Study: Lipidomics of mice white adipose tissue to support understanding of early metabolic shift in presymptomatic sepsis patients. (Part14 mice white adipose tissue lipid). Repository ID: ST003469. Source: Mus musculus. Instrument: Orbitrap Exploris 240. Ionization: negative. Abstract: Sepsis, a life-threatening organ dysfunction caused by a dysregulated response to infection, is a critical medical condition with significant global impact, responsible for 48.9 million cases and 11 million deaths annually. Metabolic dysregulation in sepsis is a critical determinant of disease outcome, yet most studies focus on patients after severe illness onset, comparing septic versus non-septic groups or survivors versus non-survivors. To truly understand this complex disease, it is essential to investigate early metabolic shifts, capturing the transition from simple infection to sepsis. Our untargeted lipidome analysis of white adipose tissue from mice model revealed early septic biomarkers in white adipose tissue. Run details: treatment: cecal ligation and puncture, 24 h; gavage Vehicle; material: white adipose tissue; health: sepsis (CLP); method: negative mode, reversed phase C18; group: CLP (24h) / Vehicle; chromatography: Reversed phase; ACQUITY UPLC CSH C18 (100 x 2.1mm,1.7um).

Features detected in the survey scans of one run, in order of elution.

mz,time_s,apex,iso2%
219.845,32,1.1e6,-
221.842,32,7.7e5,-
261.892,32,1.8e5,-
255.822,32,7.2e5,-
209.834,32,6.8e5,-
257.819,32,6.0e5,-
259.816,32,2.3e5,-
221.889,32,2.2e5,-
219.892,32,2.0e5,-
341.913,32,1.9e5,-
339.916,32,1.8e5,-
228.846,33,6.2e5,-
242.898,33,5.6e5,-
230.843,33,4.3e5,-
244.895,33,4.2e5,-
242.080,33,3.8e5,-
226.966,35,2.9e5,-
378.917,35,2.1e5,-
280.952,35,2.0e5,-
248.960,35,1.7e5,-
294.953,35,1.7e5,25
221.025,37,5.1e5,-
204.974,37,1.8e5,-
288.936,38,4.0e5,-
282.989,38,3.7e5,-
493.242,38,2.7e5,-
260.932,38,2.7e5,-
293.882,38,2.2e5,-
262.930,38,1.9e5,-
300.999,38,1.7e5,-
339.955,38,9.7e5,9
228.960,38,4.2e5,-
291.885,38,3.2e5,-
230.957,38,3.0e5,-
325.017,38,2.6e5,-
301.914,38,2.5e5,-
461.977,38,1.7e5,-
431.985,38,1.5e5,-
384.000,39,1.0e6,14
301.931,39,9.8e5,-
535.996,39,8.6e5,33
459.998,39,8.1e5,18
225.008,39,3.6e5,-
342.992,39,3.4e5,-
225.025,39,3.1e5,-
254.937,39,2.2e5,46
241.039,39,1.9e5,-
253.015,39,1.9e5,-
297.939,39,1.9e5,-
373.935,39,1.7e5,-
265.974,39,1.6e5,-
297.022,39,1.6e5,-
355.009,39,1.6e5,-
357.966,39,1.6e5,-
289.906,40,1.0e6,70
365.903,40,7.0e5,78
385.961,40,6.9e5,-
219.060,40,2.8e5,-
255.945,40,2.5e5,-
355.047,40,2.0e5,-
319.080,40,1.8e5,-
610.015,41,1.8e5,-
207.837,42,2.6e5,-
215.868,42,2.2e5,-
321.059,42,1.6e5,-
256.955,43,4.9e5,-
439.922,43,3.6e5,-
441.919,43,3.4e5,-
401.950,43,2.1e5,-
407.940,43,2.0e5,-
684.034,44,3.8e5,-
304.958,44,2.5e5,-
210.884,44,1.6e5,-
299.043,44,6.8e5,-
323.969,44,5.8e5,-
267.002,44,3.1e5,-
325.967,44,3.1e5,-
209.155,44,2.9e5,-
650.226,44,2.2e5,-
460.247,44,1.7e5,-
261.070,44,1.6e5,-
203.065,44,1.6e5,-
608.036,45,1.2e6,34
203.087,45,9.1e5,-
315.058,45,4.6e5,-
420.250,45,4.5e5,-
374.245,45,3.8e5,-
253.145,45,3.6e5,-
269.131,45,3.4e5,-
373.045,45,3.1e5,-
203.074,45,2.9e5,-
395.005,45,2.9e5,-
397.002,45,2.7e5,-
529.166,45,2.6e5,-
670.251,45,2.4e5,-
351.034,45,2.3e5,-
321.982,45,1.1e6,-
576.037,45,1.1e6,24
381.987,45,1.0e6,-
574.038,45,9.1e5,-
538.061,45,8.2e5,60
240.059,45,7.2e5,-
339.074,45,6.1e5,-
338.984,45,5.8e5,-
241.056,45,5.5e5,-
476.011,45,4.2e5,-
226.007,45,4.0e5,-
227.004,45,2.9e5,-
351.074,45,2.3e5,-
570.846,45,2.0e5,-
310.870,45,2.0e5,-
382.002,45,1.7e5,-
548.091,45,1.6e5,-
431.968,45,1.5e5,-
431.026,46,1.1e6,22
423.936,46,1.0e6,43
405.011,46,6.5e5,-
371.041,46,4.1e5,-
459.980,46,3.8e5,-
339.056,46,3.8e5,-
427.989,46,2.7e5,-
201.071,46,2.7e5,-
404.150,46,2.4e5,-
502.859,46,2.1e5,-
513.940,46,2.1e5,-
387.959,46,1.8e5,-
388.005,46,1.8e5,-
508.876,46,1.8e5,-
523.027,46,1.8e5,-
429.050,46,1.6e5,-
371.958,47,1.1e6,-
377.946,47,6.9e5,-
328.955,47,6.9e5,-
449.951,47,6.5e5,45
396.959,47,6.3e5,-
265.148,47,5.8e5,-
399.035,47,5.7e5,-
330.953,47,3.0e5,-
398.035,47,2.8e5,-
372.901,47,2.4e5,-
329.964,47,1.9e5,-
518.058,47,1.9e5,-
441.940,47,1.8e5,-
465.982,47,1.8e5,-
367.918,47,9.3e5,-
327.034,47,7.2e5,52
451.969,47,4.8e5,-
400.972,47,3.1e5,-
361.929,47,3.0e5,-
386.930,47,2.7e5,-
423.015,47,2.5e5,-
339.992,47,2.0e5,-
365.090,47,2.0e5,-
297.153,48,4.2e5,-
293.087,48,2.6e5,-
399.901,49,1.1e6,102
818.110,49,7.3e5,-
391.963,49,5.6e5,37
415.086,49,5.6e5,-
413.923,49,5.5e5,-
371.066,49,5.3e5,26
451.016,49,5.0e5,-
612.023,49,4.7e5,-
285.065,49,4.2e5,-
622.052,49,4.2e5,-
403.895,49,4.1e5,-
283.066,49,3.4e5,-
407.933,49,3.3e5,-
417.961,49,3.1e5,-
367.987,49,3.0e5,-
469.021,49,2.9e5,-
445.041,49,2.3e5,-
434.872,49,2.2e5,-
596.055,49,1.9e5,-
471.938,49,1.5e5,-
429.987,50,1.2e6,13
603.991,50,9.8e5,79
487.993,50,6.9e5,27
401.993,50,5.9e5,-
469.941,50,4.1e5,-
417.046,50,4.0e5,-
434.010,50,3.5e5,-
607.986,50,3.1e5,-
378.205,50,2.9e5,-
459.912,50,2.8e5,-
682.054,50,2.6e5,-
461.909,50,2.6e5,-
444.039,50,2.2e5,-
683.055,50,2.1e5,-
530.086,51,8.3e5,-
477.964,51,7.9e5,55
540.115,51,6.2e5,-
511.162,51,5.0e5,-
532.084,51,3.4e5,-
494.109,51,2.1e5,-
325.996,51,7.2e5,-
336.025,51,7.1e5,-
327.993,51,4.6e5,-
346.054,51,3.4e5,-
338.022,51,2.3e5,-
414.996,51,1.8e5,-
459.039,52,7.0e5,19
619.289,52,2.2e5,-
232.764,52,2.1e5,-
480.963,52,1.6e5,-
311.169,53,9.1e5,-
606.057,53,7.1e5,36
642.033,53,6.5e5,78
604.106,53,2.1e5,-
472.054,53,1.7e5,-
756.074,53,1.6e5,-
441.937,53,9.6e5,11
451.966,53,8.6e5,-
445.976,53,8.3e5,-
536.299,53,8.2e5,-
313.078,53,6.4e5,-
456.005,53,6.2e5,-
497.954,53,5.9e5,51
507.983,53,5.5e5,21
470.978,53,5.2e5,23
299.026,53,4.8e5,-
525.988,53,4.0e5,20
297.047,53,3.8e5,-
460.950,53,3.7e5,-
401.051,53,3.1e5,-
473.054,53,3.1e5,-
396.001,53,2.8e5,-
479.030,53,2.3e5,-
445.059,53,2.3e5,-
515.959,53,2.2e5,-
497.034,53,2.2e5,-
421.226,53,2.2e5,-
403.049,53,2.1e5,-
678.079,53,1.8e5,-
433.042,53,1.6e5,-
481.951,53,1.6e5,-
491.979,53,1.6e5,-
380.220,54,4.8e5,-
740.043,54,2.6e5,-
572.096,54,1.7e5,-
404.220,54,1.7e5,-
474.055,54,1.7e5,-
666.059,55,5.3e5,38
489.014,55,4.8e5,24
507.939,55,2.9e5,-
535.019,55,2.0e5,-
499.907,55,1.7e5,-
209.013,55,1.1e6,-
423.927,55,8.1e5,83
207.837,55,2.7e5,-
427.922,55,2.0e5,-
431.961,55,1.8e5,-
483.939,55,1.6e5,-
494.289,57,2.6e5,-
491.998,57,1.7e5,52
473.073,57,1.7e5,-
325.184,58,8.6e5,-
681.076,58,6.5e5,-
224.027,58,4.0e5,-
424.087,58,4.0e5,63
460.064,58,2.1e5,-
293.179,58,2.0e5,-
402.973,58,1.9e5,-
462.061,58,1.8e5,-
225.025,59,3.7e5,-
474.262,59,4.9e5,-
426.103,60,4.9e5,49
501.099,60,4.5e5,-
562.012,60,3.0e5,28
390.126,60,1.9e5,-
464.077,60,1.8e5,-
742.288,60,1.7e5,-
533.059,60,1.7e5,25
550.314,60,1.7e5,-
512.299,61,2.5e5,-
551.984,61,2.2e5,60
394.236,61,2.1e5,-
489.050,61,3.4e5,20
359.083,61,2.1e5,-
509.971,61,1.8e5,-
474.998,61,1.8e5,-
519.005,61,1.7e5,-
518.003,62,2.5e5,-
592.265,63,2.0e5,-
533.998,63,1.1e6,25
450.262,63,5.7e5,-
517.936,63,4.6e5,-
654.236,63,2.1e5,-
606.302,63,1.6e5,-
425.053,64,5.2e5,-
834.070,64,4.7e5,-
571.289,64,4.1e5,-
427.050,64,2.3e5,-
519.995,65,6.9e5,-
552.273,65,6.3e5,-
864.089,65,4.7e5,-
553.048,65,3.2e5,-
845.165,65,2.5e5,49
867.084,65,2.2e5,-
624.049,65,1.9e5,-
294.885,65,1.7e5,-
590.346,65,8.8e5,-
814.061,65,8.5e5,61
571.973,65,7.6e5,56
530.023,65,7.5e5,-
582.002,65,7.1e5,25
515.957,65,7.0e5,-
497.910,65,5.8e5,79
544.997,65,5.2e5,-
600.007,65,4.2e5,19
547.073,65,3.0e5,-
549.010,65,2.6e5,-
546.073,65,2.6e5,-
534.969,65,2.6e5,-
495.289,65,2.1e5,-
475.071,65,2.1e5,-
531.267,65,2.1e5,-
477.067,65,2.0e5,-
589.978,65,1.9e5,-
339.200,66,4.3e5,-
568.265,66,2.1e5,-
630.236,66,1.9e5,-
519.079,66,1.9e5,-
541.295,66,1.8e5,-
501.904,66,1.7e5,-
496.305,67,5.1e5,-
221.155,67,2.1e5,-
398.072,67,1.7e5,-
526.293,68,2.9e5,-
694.288,68,2.3e5,-
632.318,68,1.9e5,-
528.273,68,6.4e5,-
562.012,68,2.6e5,28
552.331,68,2.3e5,-
526.315,69,5.9e5,-
380.257,70,1.6e5,-
609.038,70,2.3e5,33
476.278,71,7.7e5,3
215.868,72,3.3e5,-
626.002,74,1.6e5,47
502.294,74,3.4e5,-
526.294,74,2.9e5,-
221.842,75,4.4e5,-
434.267,75,4.2e5,-
283.031,76,6.8e5,-
497.946,76,6.0e5,88
505.980,76,1.7e5,-
229.921,76,1.6e5,-
219.845,77,6.7e5,-
563.033,77,2.8e5,33
581.957,77,2.1e5,-
423.251,77,4.7e5,-
205.840,77,3.5e5,-
217.866,77,2.3e5,-
473.282,78,6.7e5,6
207.837,78,3.0e5,-
257.819,78,1.6e5,-
616.362,78,2.8e5,-
382.077,79,7.0e5,-
511.962,79,4.5e5,88
384.074,79,3.8e5,-
418.054,79,1.8e5,-
239.949,79,1.6e5,-
420.051,79,1.5e5,-
634.333,80,3.3e5,-
489.259,80,3.3e5,-
436.059,80,1.2e6,34
210.950,80,9.3e5,-
256.955,80,7.9e5,-
221.025,80,5.6e5,-
493.242,80,4.2e5,-
299.002,80,3.2e5,-
696.303,80,2.8e5,-
530.023,80,2.8e5,-
525.985,80,2.7e5,-
587.960,80,2.3e5,-
579.061,80,2.3e5,-
589.956,80,1.9e5,55
571.973,80,1.8e5,-
676.305,80,1.7e5,-
588.961,80,1.7e5,-
742.182,80,1.7e5,-
533.059,81,1.1e6,24
608.318,81,1.0e6,9
670.288,81,8.3e5,-
463.095,81,7.3e5,29
499.072,81,7.3e5,58
446.088,81,6.7e5,-
480.310,81,6.0e5,-
426.031,81,4.4e5,70
509.101,81,3.9e5,-
582.001,81,3.8e5,45
1035.662,81,3.4e5,-
685.253,81,3.3e5,-
738.276,81,3.1e5,-
592.293,81,2.8e5,-
597.988,81,2.5e5,66
563.069,81,2.2e5,-
555.979,81,1.8e5,-
346.018,81,1.7e5,-
